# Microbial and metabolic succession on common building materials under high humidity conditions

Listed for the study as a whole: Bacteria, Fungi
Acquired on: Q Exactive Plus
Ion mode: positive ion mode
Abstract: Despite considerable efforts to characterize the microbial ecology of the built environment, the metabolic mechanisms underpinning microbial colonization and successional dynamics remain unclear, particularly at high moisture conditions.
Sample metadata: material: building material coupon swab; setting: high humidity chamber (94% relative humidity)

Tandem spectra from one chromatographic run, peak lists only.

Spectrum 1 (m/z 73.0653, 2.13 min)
52.7240 (48), 55.0548 (451), 56.0501 (364), 57.3881 (54), 73.0653 (999)

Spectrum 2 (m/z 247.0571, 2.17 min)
98.9844 (999), 131.0012 (42), 154.9412 (80), 172.9522 (78), 173.0206 (253), 228.9779 (341)

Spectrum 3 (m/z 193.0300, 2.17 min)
59.0498 (42), 68.9976 (43), 90.9479 (21), 101.0235 (24), 111.0076 (206), 116.9632 (90), 118.9423 (34), 119.0490 (59), 129.0180 (492), 139.0022 (345), 146.9734 (134), 148.9892 (152), 157.0128 (114), 164.9840 (999), 165.9868 (23)

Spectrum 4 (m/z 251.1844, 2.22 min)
59.0498 (203), 61.0568 (25), 76.8764 (24), 98.9846 (104), 101.0605 (29), 120.0572 (98), 121.0286 (34), 135.0231 (169), 137.0282 (29), 149.0228 (999), 150.0267 (49), 160.1232 (27), 162.1008 (32), 177.0551 (33)

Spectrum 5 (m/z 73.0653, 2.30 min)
52.0065 (49), 54.4186 (48), 55.0549 (529), 56.0501 (257), 56.9653 (75), 61.3959 (50), 68.4519 (52), 73.0653 (999)

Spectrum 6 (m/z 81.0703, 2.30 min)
53.0393 (42), 72.8824 (42), 79.0546 (711), 81.0702 (999)

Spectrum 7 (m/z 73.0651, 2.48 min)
55.0548 (255), 56.0501 (452), 67.0296 (85), 73.0653 (999)

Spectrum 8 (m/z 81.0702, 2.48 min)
53.0391 (63), 79.0545 (646), 81.0703 (999)

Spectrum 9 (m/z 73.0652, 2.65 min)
55.0548 (444), 56.0502 (553), 64.2009 (75), 68.0575 (101), 73.0653 (999)

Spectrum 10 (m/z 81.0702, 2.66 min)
53.0393 (99), 68.9128 (46), 79.0546 (732), 81.0702 (999)

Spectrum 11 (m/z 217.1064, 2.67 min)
69.0704 (999), 71.0496 (41), 83.0495 (191), 83.0858 (45), 89.0600 (122), 98.9843 (185), 101.0598 (61), 111.0440 (468), 111.1167 (591), 127.0154 (67), 129.0546 (58), 129.0699 (149), 129.1276 (52), 131.0016 (120), 149.0120 (108), 155.0697 (847), 170.9138 (136), 173.0803 (746), 177.0071 (43), 189.0334 (57), 199.0964 (48), 217.1050 (922)

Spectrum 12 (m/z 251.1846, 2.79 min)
59.0497 (243), 69.0706 (26), 82.8960 (27), 95.0856 (30), 98.9841 (62), 101.0602 (36), 120.0568 (121), 149.0229 (999), 150.0268 (41), 162.1001 (45), 177.0546 (46), 186.9223 (27)

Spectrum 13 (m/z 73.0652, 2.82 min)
50.8105 (56), 51.2796 (72), 55.0549 (502), 56.0500 (328), 58.8777 (55), 67.4027 (59), 73.0652 (999)

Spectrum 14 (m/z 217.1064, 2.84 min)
55.0548 (36), 57.0705 (48), 67.0547 (53), 69.0704 (999), 73.0651 (41), 83.0495 (181), 89.0600 (205), 98.9842 (61), 101.0602 (107), 111.0441 (442), 111.1169 (565), 127.0153 (47), 129.0543 (59), 129.0696 (168), 131.0017 (37), 155.0697 (839), 156.0737 (33), 170.9127 (57), 173.0806 (753), 199.0176 (40), 199.0950 (52), 217.1054 (761)

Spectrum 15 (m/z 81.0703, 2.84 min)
55.0648 (43), 79.0545 (756), 81.0703 (999)

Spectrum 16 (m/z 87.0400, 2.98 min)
56.9655 (995), 59.0497 (999), 69.0340 (222), 70.0655 (477)

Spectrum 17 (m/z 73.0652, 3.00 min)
50.9055 (49), 54.1679 (49), 55.0548 (399), 56.0501 (267), 56.9654 (83), 71.5154 (55), 73.0652 (999)

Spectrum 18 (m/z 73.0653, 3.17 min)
54.0293 (60), 55.0548 (399), 56.0501 (468), 57.7772 (62), 62.8791 (53), 63.5465 (63), 65.3158 (55), 65.5602 (68), 73.0653 (999)

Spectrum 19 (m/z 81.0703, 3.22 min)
53.0393 (57), 56.9655 (40), 79.0547 (585), 81.0703 (999)

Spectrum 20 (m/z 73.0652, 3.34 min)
54.5769 (96), 55.0549 (528), 56.0502 (263), 66.2755 (99), 73.0652 (999)

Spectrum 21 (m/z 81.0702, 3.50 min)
56.9655 (47), 65.0393 (39), 79.0546 (650), 81.0703 (999)

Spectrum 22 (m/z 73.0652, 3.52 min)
55.0548 (157), 56.0500 (144), 57.5347 (76), 64.1123 (84), 73.0654 (999)

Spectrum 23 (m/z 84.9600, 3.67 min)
56.9655 (999), 66.0425 (101), 67.0172 (905), 67.0548 (120), 84.9602 (381)

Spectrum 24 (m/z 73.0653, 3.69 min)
55.0548 (452), 56.0502 (537), 66.1228 (57), 68.2630 (63), 70.1847 (67), 73.0653 (999)

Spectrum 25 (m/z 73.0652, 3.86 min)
55.0549 (493), 56.0501 (282), 56.7365 (51), 65.2010 (64), 66.6956 (61), 73.0653 (999)

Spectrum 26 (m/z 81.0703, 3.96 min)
79.0547 (723), 81.0703 (999)

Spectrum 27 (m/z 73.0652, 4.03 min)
53.1910 (57), 54.3449 (58), 55.0549 (374), 56.0501 (180), 56.9655 (90), 57.8105 (74), 59.1947 (65), 68.8646 (64), 73.0653 (999)

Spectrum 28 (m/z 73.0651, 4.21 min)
55.0548 (381), 55.8734 (40), 56.0501 (347), 56.3655 (55), 56.9653 (53), 60.2618 (54), 65.2587 (58), 73.0653 (999)

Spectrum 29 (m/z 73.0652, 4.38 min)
55.0548 (409), 56.0500 (319), 56.9653 (108), 69.9214 (59), 70.1387 (58), 73.0652 (999)

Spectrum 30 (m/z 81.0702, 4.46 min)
53.0392 (68), 79.0546 (673), 81.0702 (999)

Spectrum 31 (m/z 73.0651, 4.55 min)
55.0549 (373), 56.0501 (328), 56.9655 (73), 67.8981 (45), 67.9326 (44), 73.0653 (999)

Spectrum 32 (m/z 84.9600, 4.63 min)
56.9655 (999), 66.0426 (112), 67.0171 (729), 67.0547 (341), 84.9602 (540)

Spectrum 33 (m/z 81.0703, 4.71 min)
51.9139 (61), 72.9162 (57), 79.0546 (840), 81.0702 (999)

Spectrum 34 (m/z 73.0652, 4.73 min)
50.5317 (63), 55.0548 (315), 56.0501 (379), 56.3706 (62), 56.9654 (110), 58.0527 (62), 62.9881 (71), 73.0652 (999)

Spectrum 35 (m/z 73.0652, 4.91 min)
55.0549 (335), 56.0501 (173), 56.6307 (62), 56.9653 (83), 57.0342 (67), 57.6043 (60), 57.7219 (59), 58.0414 (64), 60.1605 (55), 63.2829 (52), 73.0652 (999)

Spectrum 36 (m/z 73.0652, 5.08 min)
55.0548 (430), 56.0500 (397), 56.9654 (103), 59.9478 (82), 62.1858 (92), 73.0653 (999)

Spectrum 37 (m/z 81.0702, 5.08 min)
53.0391 (40), 53.9275 (30), 79.0546 (769), 81.0702 (999)

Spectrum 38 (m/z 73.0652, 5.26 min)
50.0325 (58), 50.6374 (73), 55.0548 (464), 56.0500 (391), 56.9653 (89), 66.6939 (58), 73.0652 (999)

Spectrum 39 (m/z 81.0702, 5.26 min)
79.0546 (773), 81.0702 (999)

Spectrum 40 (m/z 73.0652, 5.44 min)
55.0550 (242), 56.0501 (288), 57.0550 (96), 59.5170 (92), 67.1593 (111), 70.3185 (100), 73.0653 (999)

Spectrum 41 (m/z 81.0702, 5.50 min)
56.9653 (57), 79.0547 (705), 81.0702 (999)

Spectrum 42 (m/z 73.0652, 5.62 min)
55.0548 (414), 56.0501 (384), 56.9655 (89), 73.0652 (999)

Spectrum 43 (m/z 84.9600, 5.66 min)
56.9655 (999), 66.0426 (78), 67.0172 (595), 67.0548 (76), 84.9600 (320)

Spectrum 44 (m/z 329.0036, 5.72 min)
87.9562 (21), 91.0543 (171), 98.9843 (999), 100.8831 (22), 104.9947 (21), 114.0915 (23), 149.0231 (107), 174.9919 (22), 246.8627 (29), 264.8738 (36)

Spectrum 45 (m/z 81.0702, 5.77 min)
53.0391 (68), 79.0546 (640), 81.0702 (999)

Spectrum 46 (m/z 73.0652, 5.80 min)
55.0549 (404), 57.5257 (131), 73.0653 (999)

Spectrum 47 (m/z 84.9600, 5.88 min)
56.9654 (999), 66.0425 (83), 67.0170 (490), 67.0548 (116), 84.9600 (412)

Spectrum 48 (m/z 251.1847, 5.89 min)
59.0497 (219), 84.9599 (45), 85.0412 (25), 98.9842 (47), 109.1016 (30), 120.0567 (189), 121.8525 (29), 129.9378 (25), 136.9952 (28), 137.0601 (29), 149.0228 (999), 165.8120 (31), 186.9219 (49), 214.9172 (132), 232.9275 (165)

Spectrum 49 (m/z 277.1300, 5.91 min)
105.0184 (48), 111.0075 (21), 114.0916 (36), 115.0389 (172), 129.0180 (157), 133.0492 (99), 139.0025 (41), 157.0491 (999), 158.0527 (56)

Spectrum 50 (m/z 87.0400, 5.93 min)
56.9655 (999), 59.0497 (298), 69.0342 (73), 70.0656 (426)

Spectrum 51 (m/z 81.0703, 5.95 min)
71.8828 (31), 79.0547 (636), 81.0703 (999)

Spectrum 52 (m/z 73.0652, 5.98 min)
53.4235 (189), 55.0549 (293), 56.0500 (213), 70.3299 (170), 73.0653 (999)

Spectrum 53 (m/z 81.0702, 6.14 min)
56.9100 (50), 79.0546 (695), 81.0702 (999)

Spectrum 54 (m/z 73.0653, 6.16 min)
51.5844 (72), 54.6873 (71), 55.0548 (546), 56.0500 (192), 56.9653 (168), 73.0653 (999)

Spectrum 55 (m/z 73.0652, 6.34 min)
54.3023 (46), 55.0548 (474), 56.0501 (316), 56.9654 (63), 73.0653 (999)

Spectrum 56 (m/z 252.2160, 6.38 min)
59.0497 (306), 80.0017 (47), 98.9846 (65), 101.0598 (96), 113.9638 (245), 120.0571 (206), 149.0228 (999), 150.0266 (226), 151.1514 (55), 204.8489 (67), 210.9510 (70), 224.9268 (100), 245.0981 (80)

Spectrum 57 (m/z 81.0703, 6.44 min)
76.9702 (51), 79.0546 (671), 81.0702 (999)

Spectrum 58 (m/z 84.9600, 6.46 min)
56.9654 (999), 67.0172 (674), 67.0548 (153), 68.0565 (85), 84.9602 (335)

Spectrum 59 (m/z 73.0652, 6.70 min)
52.9121 (42), 55.0549 (374), 56.0501 (285), 56.4100 (44), 56.9653 (71), 60.2625 (45), 60.2745 (46), 61.5093 (53), 63.5350 (55), 65.7754 (49), 70.5276 (45), 73.0654 (999)

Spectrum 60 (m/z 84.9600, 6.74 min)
56.9655 (999), 66.0425 (176), 67.0171 (704), 67.0547 (163), 84.9599 (540)

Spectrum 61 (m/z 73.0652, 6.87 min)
50.3134 (41), 55.0550 (378), 55.9349 (48), 56.0500 (266), 59.4691 (52), 60.2616 (45), 62.6944 (51), 73.0652 (999)

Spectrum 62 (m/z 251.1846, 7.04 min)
59.0498 (201), 84.9602 (29), 95.0858 (36), 98.9843 (72), 101.0600 (33), 120.0570 (160), 149.0230 (999), 162.0330 (32), 177.0544 (34), 191.1796 (34), 194.9412 (34), 214.9167 (36), 232.9283 (45)

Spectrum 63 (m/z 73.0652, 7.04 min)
50.2365 (79), 55.0549 (455), 56.0501 (443), 57.5735 (92), 68.0832 (85), 73.0654 (999)
